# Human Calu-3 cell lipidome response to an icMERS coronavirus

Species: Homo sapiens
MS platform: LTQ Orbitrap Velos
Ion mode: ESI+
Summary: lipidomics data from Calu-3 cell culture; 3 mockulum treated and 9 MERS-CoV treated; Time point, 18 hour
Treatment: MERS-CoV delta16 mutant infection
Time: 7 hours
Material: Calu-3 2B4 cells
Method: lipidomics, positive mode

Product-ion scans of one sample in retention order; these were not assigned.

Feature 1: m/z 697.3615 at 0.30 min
Mass	intensity
306.7594	90
321.7696	208
323.3844	460
339.8593	364
365.3212	91
398.1614	79
409.7054	81
451.1903	110
543.1360	136
551.3317	89
562.2737	113
578.1621	120
587.0150	87
605.0527	159
634.9292	109
636.9293	211
637.8755	121
643.2132	88
649.9199	126
651.6761	126
652.9224	99
654.1076	177
654.8264	130
660.9214	120
675.5211	90
678.5422	147
679.2674	246
680.3413	999

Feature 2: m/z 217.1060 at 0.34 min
Mass	intensity
54.9621	60
82.9416	57
94.9942	49
110.9031	93
130.0153	44
154.9774	999
157.0120	195
157.9956	198
170.8845	84
173.0285	908
175.9228	608
176.9461	35
189.2054	47
199.0013	734
200.0698	88

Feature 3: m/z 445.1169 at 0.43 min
Mass	intensity
245.0991	33
306.0346	34
324.9683	32
333.1471	35
340.8818	30
384.9327	45
423.5099	41
426.9732	106
428.1969	110
429.1402	999
436.8030	45

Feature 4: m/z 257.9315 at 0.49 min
Mass	intensity
71.0891	37
123.0119	52
132.0640	80
132.8455	38
136.0210	44
156.0315	72
157.1952	77
172.0045	72
173.0416	93
183.0775	119
197.2123	72
198.0784	81
199.0318	141
200.1650	84
201.1838	49
215.8690	103
216.9702	160
222.1239	74
223.0674	30
231.0027	58
239.1763	261
240.1766	999
241.1475	324
248.2803	37

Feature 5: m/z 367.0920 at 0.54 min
Mass	intensity
109.1149	44
122.9795	46
137.0961	31
164.1400	40
185.0018	41
250.9355	62
257.1815	43
261.2918	37
264.9126	35
269.2345	47
275.9326	38
282.7849	59
287.2971	34
306.9874	44
308.0258	39
309.0344	999
325.1321	33
331.2830	35
335.9951	43
340.2070	260
349.1098	317
350.1347	96

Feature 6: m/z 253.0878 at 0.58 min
Mass	intensity
59.0646	148
95.0338	30
120.9985	59
123.1320	45
137.0724	72
139.9470	32
141.0223	33
143.0069	34
154.9475	45
168.8735	66
171.1167	68
175.0004	36
176.9120	44
183.1418	38
191.0668	69
193.0547	104
195.1006	74
197.1165	40
207.1162	66
210.1477	33
211.0608	120
217.2411	154
235.1273	999
236.2316	118

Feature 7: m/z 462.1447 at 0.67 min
Mass	intensity
127.1374	30
141.1506	44
150.8623	64
284.9560	37
314.2152	47
354.9775	38
377.1121	38
379.8718	41
386.6653	31
387.4092	54
400.2077	57
402.0784	47
402.9708	54
404.0155	49
404.9970	30
417.9417	53
418.9476	120
420.9974	110
429.2006	41
430.7908	35
434.9308	56
436.0277	72
436.9272	45
439.1238	43
439.8098	64
445.1447	999

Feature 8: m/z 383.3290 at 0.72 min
Mass	intensity
108.9970	103
130.9298	100
149.1380	69
163.0074	79
201.2281	65
213.2021	72
226.9503	57
229.1824	128
233.0748	71
237.1073	69
247.1959	230
253.2079	80
255.2049	109
256.9604	82
263.0841	107
264.0952	63
279.9168	65
281.0545	69
284.9208	74
295.1795	132
306.8617	86
322.9892	354
324.3006	57
325.2815	96
338.8878	115
356.7271	67
365.2825	999
366.3589	92

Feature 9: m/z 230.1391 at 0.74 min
Mass	intensity
93.2706	16
112.5802	16
124.3061	17
140.3183	23
158.2659	17
230.1393	999

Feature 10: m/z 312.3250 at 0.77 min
Mass	intensity
118.1205	34
128.9911	76
151.1153	40
152.1437	82
170.0200	39
186.1870	43
194.2212	85
200.2212	69
216.1769	71
231.1146	48
238.1960	36
240.2116	50
249.1669	45
270.1099	57
276.2711	157
285.2894	43
294.3113	999
295.2680	347

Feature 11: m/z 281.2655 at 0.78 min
Mass	intensity
99.0892	53
109.0499	50
111.1490	55
125.0952	82
137.0792	49
142.0186	112
142.9814	59
149.1120	73
150.1246	67
161.0982	118
165.0999	75
167.1981	92
170.1430	79
171.1703	60
175.1312	88
180.0982	80
193.0521	71
210.1642	98
212.8503	98
235.1649	73
239.1511	54
240.1474	73
245.1261	187
246.2005	448
247.1949	445
263.2390	771
264.2271	999
265.2473	537

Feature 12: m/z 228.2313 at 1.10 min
Mass	intensity
58.0881	50
97.9414	51
102.0758	490
117.1048	95
123.9841	65
129.0084	55
151.0984	49
157.0271	35
158.1864	288
160.0220	278
165.0196	355
168.1161	320
169.1952	118
175.0167	175
182.1210	130
184.1156	81
193.1401	259
205.0437	300
210.1677	999
211.2156	842

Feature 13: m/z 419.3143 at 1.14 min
Mass	intensity
71.0675	345
85.1072	229
123.1564	151
127.0817	957
148.9556	198
159.1046	206
275.1919	786
291.3588	131
293.1081	557
322.1566	142
328.9317	154
335.0512	228
337.0315	363
338.9778	224
342.9947	358
356.9403	215
358.7719	748
359.7565	199
361.1598	243
375.0078	283
376.8786	242
378.0508	228
378.9755	194
383.3215	226
393.0444	205
394.8461	137
400.7934	686
401.8573	999

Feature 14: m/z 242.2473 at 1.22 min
Mass	intensity
98.0547	109
102.0855	62
133.0020	105
149.1903	56
156.9086	117
181.9647	94
183.1550	216
183.9265	55
197.9908	516
199.0113	133
200.1497	122
201.0673	241
201.9665	123
212.1075	165
214.2053	208
224.2810	999
225.2718	830

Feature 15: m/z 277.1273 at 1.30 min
Mass	intensity
95.1012	111
133.0701	88
135.1185	98
141.0667	139
145.0391	74
149.1575	248
157.0951	66
161.1594	87
189.2008	77
199.1394	100
203.1367	778
205.9462	183
209.0605	150
213.9959	270
217.0867	210
219.0125	65
221.0841	293
231.0973	269
233.0699	126
234.1315	318
235.1568	561
236.9393	284
241.1912	90
242.1685	80
245.2887	94
254.8205	319
259.1651	999
260.1739	239

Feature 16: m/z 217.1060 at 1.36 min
Mass	intensity
110.9785	100
121.0340	50
129.0055	63
132.9505	56
147.0184	87
155.0627	999
157.1635	489
158.0243	88
173.0294	843
175.9450	898
176.8868	33
193.8965	128
199.0544	890
200.0003	47

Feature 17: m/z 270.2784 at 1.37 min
Mass	intensity
87.9813	48
97.1088	44
103.0080	95
109.0815	69
110.0762	59
110.9815	57
116.0977	148
123.1415	54
127.1578	133
136.1063	115
137.0616	68
137.9819	78
141.1461	71
152.1413	51
169.1814	65
175.2222	131
181.0694	128
184.9763	83
193.1073	121
207.1326	54
211.0870	77
225.2360	83
226.9442	115
230.2553	122
234.2211	63
235.2544	122
252.1696	999
253.2588	792

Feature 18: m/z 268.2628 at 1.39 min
Mass	intensity
71.0644	38
95.0753	153
113.1131	35
114.1191	33
123.0927	32
128.9526	62
149.1487	53
151.1741	51
153.1028	36
163.0855	180
194.1295	42
207.9189	107
209.1259	95
211.1360	40
212.2596	92
223.1813	30
224.0523	81
240.1720	78
250.1801	452
251.2720	999
261.0428	43

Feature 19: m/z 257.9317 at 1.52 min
Mass	intensity
86.0726	62
97.0009	75
103.0582	84
123.0774	137
131.1628	41
135.0622	41
140.1587	240
153.0133	65
171.9185	72
183.1519	39
187.2077	63
198.1360	197
202.2192	95
205.2474	320
214.0235	136
215.1508	365
216.2002	72
217.1504	313
217.8120	42
222.1888	64
223.1297	31
234.9494	206
239.9283	767
241.2169	999
241.9548	58

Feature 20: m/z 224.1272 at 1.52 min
Mass	intensity
58.0326	142
83.0203	50
103.9967	128
109.0334	61
114.0895	220
121.0298	146
124.0625	59
125.1392	110
126.1358	95
141.0522	402
147.0688	86
149.0179	191
153.0614	69
165.1780	31
166.1986	92
167.0269	160
168.1062	436
178.0534	172
183.1555	132
196.1500	209
198.8976	162
201.0000	223
206.1113	999
207.1856	763
207.8718	141

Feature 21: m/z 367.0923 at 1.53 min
Mass	intensity
141.0612	31
151.1204	31
159.1949	61
169.2070	49
175.0840	44
184.9549	43
191.0681	42
229.0986	45
239.1255	38
279.3178	36
285.2092	31
291.2636	47
295.1126	30
306.9264	175
308.9745	999
322.9136	116
331.2631	54
340.1306	489
348.0768	51
349.1895	430
350.2885	70
350.9529	30

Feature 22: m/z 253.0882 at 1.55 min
Mass	intensity
59.0857	55
109.0171	68
111.0123	35
129.0532	88
153.0121	41
161.1190	40
173.1842	35
174.9718	119
177.0852	208
179.1552	31
189.2180	49
193.1362	158
195.0291	113
197.1415	127
207.1586	44
211.0842	239
217.2221	334
225.1580	124
233.2907	37
235.2744	999
236.0856	81

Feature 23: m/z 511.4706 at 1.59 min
Mass	intensity
111.0496	102
129.1009	59
217.2324	38
291.2070	33
309.1915	37
311.2555	999
313.2777	40
329.3018	410
368.1497	44
409.8879	37
426.0059	35
450.9790	34
462.8448	41
467.0823	103
469.7820	125
471.0598	53
476.0815	65
479.4911	40
489.8723	86
490.9332	44
493.0316	108
493.6955	122
494.6833	66
503.0459	147

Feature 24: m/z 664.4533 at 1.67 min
Mass	intensity
366.2619	76
552.4831	279
580.2137	30
607.5801	109
608.4908	999
646.6418	93
647.3990	52

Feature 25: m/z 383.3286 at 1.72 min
Mass	intensity
95.1307	129
111.0343	78
145.0181	109
161.1149	91
163.0781	170
189.2007	170
195.2413	62
225.0122	75
237.1390	77
247.2187	198
253.2537	95
257.1474	78
261.2577	78
283.0247	120
296.9735	94
309.3726	134
311.3756	82
321.9905	113
322.8378	262
324.0533	346
324.8618	223
327.2179	375
339.0642	144
339.9683	142
341.2659	81
342.9507	150
365.0381	999
366.1502	244

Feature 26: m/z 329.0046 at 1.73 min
Mass	intensity
175.1667	46
176.9035	69
180.9610	36
187.0337	118
196.9911	51
206.1143	31
209.0882	207
223.1490	42
246.9832	36
251.0050	491
252.9893	999
269.1547	73
292.7932	36
311.1796	226
312.1297	34
312.9020	63

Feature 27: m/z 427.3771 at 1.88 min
Mass	intensity
111.0205	47
128.9127	249
141.0368	46
185.1773	167
269.2039	999
287.2558	228
297.1329	78
315.3109	94
350.9095	38
369.0908	30
382.9490	33
409.0023	98
410.0628	63

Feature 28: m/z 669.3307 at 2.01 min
Mass	intensity
280.8020	72
335.1088	161
339.9644	104
351.1613	227
378.1562	96
385.4095	127
485.6724	247
491.2883	53
524.3927	114
531.8370	183
548.9847	249
550.7921	50
584.1555	190
584.8953	231
587.0065	334
597.5425	276
607.4824	155
625.4003	58
626.4562	150
632.7133	183
634.4713	189
638.3660	267
644.0085	170
647.5664	607
651.0206	533
651.6739	355
652.6207	999

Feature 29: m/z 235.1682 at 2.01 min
Mass	intensity
84.9922	50
93.0495	50
95.1077	59
135.1092	108
142.9973	45
147.1058	52
151.0946	32
164.9852	63
176.0180	149
191.2198	88
193.0206	505
195.2074	55
199.2335	138
207.1625	58
217.1198	999
217.9712	89

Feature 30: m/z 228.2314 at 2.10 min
Mass	intensity
70.9777	64
100.0659	127
113.1236	124
115.0626	68
125.0123	63
125.9761	219
128.1064	112
130.0393	48
132.9249	111
135.0884	101
136.1035	47
140.1716	132
143.1210	111
151.1739	34
164.9476	273
170.2054	65
183.1493	60
187.0654	103
200.2172	187
205.0205	84
210.2332	999

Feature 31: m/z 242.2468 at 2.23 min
Mass	intensity
95.1083	132
124.1683	328
138.0181	94
153.1135	113
155.1698	58
162.8760	144
182.0326	39
183.1520	123
184.1831	120
185.0662	117
189.1130	49
197.9622	999
200.9842	309
206.0933	181
211.9143	122
214.1850	108
215.8544	67
224.2272	787
225.2134	729

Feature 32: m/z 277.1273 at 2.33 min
Mass	intensity
142.1118	82
151.1840	250
155.1695	157
164.9291	74
177.1333	79
179.0707	39
189.1046	211
193.0869	296
199.1745	117
203.0991	262
215.1034	232
217.2506	74
219.1689	385
220.8565	184
233.0513	243
235.1410	139
236.1009	392
236.9527	30
241.1476	120
249.1771	269
254.9660	183
259.0681	999
260.0305	133

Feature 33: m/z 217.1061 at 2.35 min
Mass	intensity
89.0612	42
121.0226	31
129.1169	93
130.0117	38
142.9998	58
149.0068	33
155.0344	902
157.0813	233
158.0146	108
173.0687	999
176.0321	608
189.0378	35
199.0088	928

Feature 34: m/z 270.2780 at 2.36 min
Mass	intensity
97.9910	49
127.0864	42
128.9444	56
141.1465	78
184.9172	128
194.1519	51
197.9281	43
206.8939	93
210.0110	75
211.0591	128
224.2067	85
225.1838	56
226.2028	111
228.8304	58
235.2858	68
242.3007	199
243.0963	91
252.2393	999
253.2628	627

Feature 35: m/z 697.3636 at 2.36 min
Mass	intensity
152.9766	157
340.0876	342
426.2243	188
482.4007	133
538.8873	116
555.3331	320
578.7911	406
611.9448	513
612.8419	503
615.9818	187
631.8543	195
635.2424	143
637.1091	477
637.7577	726
639.8909	204
649.9854	238
652.9885	569
655.7722	205
659.7811	228
662.2443	201
665.2301	123
666.4359	569
671.8544	252
675.6820	636
678.6977	556
679.3111	289
680.6495	999
682.1027	441

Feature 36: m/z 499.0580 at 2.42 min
Mass	intensity
128.9886	91
237.0451	95
293.3676	108
328.1915	75
349.1794	69
366.1192	243
367.2474	155
370.0821	109
373.3178	67
377.9852	79
379.1541	58
383.1017	68
401.1161	73
414.0082	214
417.1744	74
422.9329	73
427.1758	91
429.0963	70
437.4014	283
439.0099	579
440.5156	72
453.1389	103
455.0555	155
462.9482	125
472.9039	154
477.1001	205
480.8774	999
481.8651	187

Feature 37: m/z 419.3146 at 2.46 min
Mass	intensity
85.1045	83
127.0691	650
148.9792	176
275.1664	999
279.2760	113
293.2274	784
299.0428	173
300.9373	90
314.2288	79
321.1571	342
334.1108	190
334.9378	137
336.9696	149
338.1186	227
338.9637	161
356.3624	92
356.9903	129
358.9888	529
359.9797	172
361.1408	345
362.0686	86
374.8927	170
377.2035	122
392.8393	222
394.1094	224
401.0355	836
402.0323	409
402.8750	145

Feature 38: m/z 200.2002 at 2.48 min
Mass	intensity
85.0635	113
123.9887	30
127.9817	42
147.0742	111
157.9543	220
158.8697	999
159.9532	101
165.1442	291
178.2229	129
182.0769	551
183.1103	972

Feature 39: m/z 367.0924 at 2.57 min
Mass	intensity
127.1186	31
130.1754	50
137.1346	59
165.0652	39
233.2841	34
269.1145	49
271.2770	31
277.2617	60
279.1065	59
285.2159	53
303.1046	53
307.0859	93
309.0998	999
323.2156	65
324.2001	62
340.1815	305
341.1012	31
349.1863	258
350.0664	91

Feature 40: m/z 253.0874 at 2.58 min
Mass	intensity
59.0637	61
99.0199	37
113.1325	49
123.0678	81
135.0113	34
137.0524	38
141.1543	124
162.0054	105
165.1969	45
169.1245	87
175.0723	244
177.0960	53
178.1197	68
179.0915	108
193.0992	168
195.9100	90
197.0648	248
207.1733	210
209.1901	63
211.0435	124
217.1370	242
222.9897	47
225.1982	95
235.1281	999
236.0619	49

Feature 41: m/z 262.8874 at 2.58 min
Mass	intensity
104.9919	49
109.1007	44
128.9530	88
142.9381	338
151.1527	31
164.9200	999
194.1529	38
202.1091	34
202.9433	34
245.2260	79
262.8867	359

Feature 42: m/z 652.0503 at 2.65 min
Mass	intensity
170.9610	48
369.1803	66
448.9913	999
467.2943	48
470.1505	35
510.1070	32
554.3973	81
555.3483	55
566.9700	110
575.7371	105
579.9313	69
591.6992	86
592.8009	55
606.3158	52
608.1721	70
612.8138	44
617.3982	35
634.3400	50
635.2215	264
635.9127	41
644.0042	58

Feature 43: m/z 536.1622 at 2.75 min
Mass	intensity
110.0123	61
115.0690	59
120.1033	66
133.0859	119
147.0652	161
149.0446	320
221.0839	92
223.0626	103
263.0243	59
281.0502	999
299.0606	544
326.9659	83
341.0164	92
343.1317	108
415.0356	646
434.2387	107
435.2508	73
495.2101	58
503.1107	104

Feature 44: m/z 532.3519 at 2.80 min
Mass	intensity
319.1079	43
375.1710	999
431.2331	877
487.2960	316
532.3539	55

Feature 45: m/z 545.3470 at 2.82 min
Mass	intensity
220.9649	37
245.1100	35
249.0976	32
286.2762	36
293.1004	45
327.2690	38
351.3219	88
358.2070	42
413.2243	46
422.3462	41
436.3792	32
439.3690	44
481.2834	32
488.2849	42
489.3165	35
495.8019	44
499.2401	48
501.5036	71
506.0293	33
509.2062	64
510.2778	58
519.1522	114
527.3296	999
528.3806	391
529.4196	47
533.6963	129
536.7881	313
537.5971	37

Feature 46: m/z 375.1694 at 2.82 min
Mass	intensity
263.0464	999
319.1088	911
375.1716	232

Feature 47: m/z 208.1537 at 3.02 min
Mass	intensity
70.0930	174
86.0357	50
90.0528	225
96.0035	110
98.0912	75
102.0634	36
115.0076	50
126.0577	147
132.0498	152
144.0141	39
146.0245	591
148.1263	45
149.1034	54
150.0333	999
165.0497	64
172.0976	53
176.0402	182
180.1395	262
189.2219	77
190.0360	368
191.0527	97

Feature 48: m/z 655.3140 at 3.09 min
Mass	intensity
175.0152	107
181.0258	362
227.0464	132
231.0778	57
239.0464	36
257.0571	66
283.1088	209
313.1194	671
331.1298	49
369.1819	587
487.1269	260
543.1897	999
599.2520	378
655.3112	47

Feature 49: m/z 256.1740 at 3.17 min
Mass	intensity
109.1006	37
138.0991	34
140.0781	36
150.1354	50
152.1507	56
174.1484	332
192.1450	37
194.1619	54
195.1374	182
196.1408	999
239.1249	35

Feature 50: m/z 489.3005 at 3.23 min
Mass	intensity
376.2224	70
377.2000	119
431.3586	37
432.3569	308
433.3014	999
471.3207	35
480.7590	42

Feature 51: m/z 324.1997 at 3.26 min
Mass	intensity
140.1427	508
160.0342	999
176.0654	403
192.1016	212
260.9550	191
266.1053	226
269.0543	430
279.1909	176
289.1786	560
306.1959	202
306.2447	199
307.1875	252
